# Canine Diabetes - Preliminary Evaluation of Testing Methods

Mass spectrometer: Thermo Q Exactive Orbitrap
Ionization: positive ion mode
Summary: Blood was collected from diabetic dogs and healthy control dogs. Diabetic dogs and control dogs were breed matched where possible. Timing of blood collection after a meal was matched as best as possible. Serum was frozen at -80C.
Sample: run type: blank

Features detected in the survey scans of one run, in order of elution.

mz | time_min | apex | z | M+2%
81.5204 | 15.41 | 3.4e5 | - | -
89.0081 | 15.42 | 4.2e5 | - | -
119.0853 | 15.42 | 7.1e4 | - | -
84.0575 | 15.42 | 1.2e5 | - | -
355.2810 | 15.42 | 1.1e5 | - | -
333.2988 | 15.42 | 7.5e4 | - | -
91.0084 | 15.43 | 3.5e5 | - | -
350.3255 | 15.43 | 1.7e5 | - | -
92.0063 | 15.43 | 1.2e5 | - | -
114.5181 | 15.43 | 9.6e4 | - | -
70.9910 | 15.44 | 1.9e5 | - | -
113.0705 | 15.44 | 1.0e5 | - | -
103.0863 | 15.44 | 9.8e4 | - | -
225.0903 | 15.44 | 7.4e4 | - | -
114.5179 | 15.44 | 7.4e4 | - | -
89.0081 | 15.45 | 4.2e5 | - | -
101.0114 | 15.45 | 7.3e4 | - | -
89.0080 | 15.46 | 4.4e5 | - | -
167.0335 | 15.46 | 6.6e4 | - | -
111.1427 | 15.47 | 7.3e4 | - | -
279.1583 | 15.47 | 2.5e5 | 1 | -
149.0229 | 15.47 | 1.8e5 | - | -
424.3045 | 15.47 | 7.1e4 | - | -
92.5032 | 15.48 | 3.1e5 | - | -
407.2780 | 15.48 | 1.7e5 | 1 | -
89.0081 | 15.48 | 4.2e5 | - | -
81.5204 | 15.48 | 3.4e5 | - | -
429.2602 | 15.48 | 1.8e5 | 1 | -
85.0760 | 15.48 | 4.7e5 | - | -
113.0704 | 15.48 | 1.0e5 | - | -
103.0864 | 15.48 | 8.7e4 | - | -
251.0459 | 15.49 | 7.6e4 | - | -
70.9910 | 15.49 | 1.8e5 | - | -
93.5030 | 15.49 | 1.1e5 | - | -
609.4495 | 15.49 | 9.9e4 | - | -
92.0062 | 15.49 | 1.1e5 | - | -
285.9108 | 15.49 | 6.8e4 | - | -
98.9608 | 15.50 | 7.6e4 | - | -
89.0081 | 15.50 | 4.0e5 | - | -
84.0575 | 15.50 | 1.1e5 | - | -
91.0083 | 15.51 | 3.7e5 | - | -
89.0081 | 15.51 | 4.3e5 | - | -
88.5089 | 15.51 | 8.0e4 | - | -
81.5204 | 15.52 | 3.5e5 | - | -
84.0575 | 15.52 | 1.1e5 | - | -
113.0704 | 15.53 | 1.2e5 | - | -
92.0063 | 15.53 | 1.1e5 | - | -
102.0656 | 15.55 | 8.8e4 | - | -
371.3146 | 15.55 | 7.8e4 | - | -
92.0063 | 15.56 | 1.1e5 | - | -
89.0081 | 15.56 | 4.8e5 | - | -
91.0084 | 15.57 | 3.6e5 | - | -
281.9128 | 15.57 | 6.5e4 | - | -
103.9551 | 15.57 | 1.4e5 | - | -
110.8972 | 15.57 | 8.8e4 | - | -
114.5181 | 15.58 | 1.0e5 | - | -
161.9802 | 15.58 | 6.6e4 | - | -
85.0760 | 15.58 | 5.6e5 | - | -
113.0705 | 15.58 | 3.3e5 | - | -
126.1025 | 15.58 | 2.7e5 | - | -
103.0864 | 15.58 | 2.2e5 | - | -
140.0816 | 15.58 | 2.0e5 | - | -
128.0817 | 15.58 | 1.7e5 | - | -
311.2936 | 15.58 | 1.4e5 | 1 | -
112.0865 | 15.58 | 1.0e5 | - | -
111.1419 | 15.58 | 9.5e4 | - | -
142.0975 | 15.58 | 9.4e4 | - | -
153.1132 | 15.58 | 9.2e4 | - | -
115.0862 | 15.58 | 8.0e4 | - | -
89.0081 | 15.58 | 4.6e5 | - | -
125.0960 | 15.58 | 6.7e4 | - | -
442.4066 | 15.60 | 1.4e5 | - | -
385.3404 | 15.60 | 7.6e4 | - | -
89.0081 | 15.61 | 4.6e5 | - | -
126.1025 | 15.61 | 1.3e5 | - | -
224.9884 | 15.61 | 6.5e4 | - | -
81.5204 | 15.61 | 3.2e5 | - | -
111.0533 | 15.61 | 2.0e5 | - | -
92.0062 | 15.61 | 1.2e5 | - | -
85.0760 | 15.62 | 4.4e5 | - | -
103.0864 | 15.62 | 2.2e5 | - | -
128.0818 | 15.62 | 1.0e5 | - | -
140.0816 | 15.62 | 9.3e4 | - | -
112.0865 | 15.62 | 9.2e4 | - | -
129.0658 | 15.62 | 7.2e4 | - | -
101.0112 | 15.63 | 7.1e4 | - | -
91.0082 | 15.64 | 3.5e5 | - | -
385.3419 | 15.65 | 7.4e4 | - | -
89.0081 | 15.65 | 4.7e5 | - | -
110.9889 | 15.65 | 3.0e5 | - | -
91.0084 | 15.65 | 3.9e5 | - | -
70.9910 | 15.65 | 2.0e5 | - | -
90.0083 | 15.65 | 7.5e4 | - | -
92.0062 | 15.66 | 1.2e5 | - | -
84.0575 | 15.66 | 1.0e5 | - | -
85.0760 | 15.66 | 3.5e5 | - | -
539.1467 | 15.66 | 9.1e4 | - | -
149.0446 | 15.66 | 8.6e4 | - | -
538.1491 | 15.66 | 1.2e5 | - | -
445.1187 | 15.66 | 7.2e4 | - | -
